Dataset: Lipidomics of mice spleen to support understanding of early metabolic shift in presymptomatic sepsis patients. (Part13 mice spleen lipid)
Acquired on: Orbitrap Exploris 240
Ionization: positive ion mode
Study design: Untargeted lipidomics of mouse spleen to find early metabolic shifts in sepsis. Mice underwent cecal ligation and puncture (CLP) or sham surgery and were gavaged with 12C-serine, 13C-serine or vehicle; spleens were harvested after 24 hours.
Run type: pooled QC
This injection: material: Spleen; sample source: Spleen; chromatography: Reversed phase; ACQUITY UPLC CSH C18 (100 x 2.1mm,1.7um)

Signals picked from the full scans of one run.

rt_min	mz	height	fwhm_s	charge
14.84	1318.455	2.9e7	4	1
14.84	1461.232	1.2e7	11	1
14.84	1325.322	9.0e6	6	1
14.84	202.078	8.6e6	4	1
14.89	981.279	1.3e7	4	1
14.89	980.278	1.3e7	4	-
14.92	964.338	8.2e6	4	1
14.94	699.596	1.8e7	7	1
14.94	772.685	1.8e7	8	1
14.94	1308.216	1.7e7	4	1
14.94	721.578	9.1e6	8	1
14.99	1218.366	1.8e7	4	1
15.04	1082.383	2.6e7	4	1
15.08	1336.412	1.8e8	4	1
15.08	1392.474	2.0e7	4	1
15.09	812.655	1.2e7	5	1
15.17	1054.297	1.1e7	3	1
15.21	1292.385	9.5e6	3	1
15.29	1410.430	1.1e8	4	1
15.29	1466.492	1.5e7	4	1
15.30	1156.401	2.0e7	3	1
15.42	878.756	1.3e7	4	2
15.48	1484.449	5.2e7	4	1
15.52	1230.420	1.2e7	3	1
15.58	915.266	1.4e7	4	2
15.73	952.275	1.7e7	4	2
15.73	1304.439	7.9e6	3	1
15.86	989.285	1.5e7	3	2
16.00	1026.294	1.1e7	3	2
16.12	1063.303	8.2e6	3	2
16.24	1100.813	1.2e7	3	2
16.35	1137.822	8.4e6	3	2
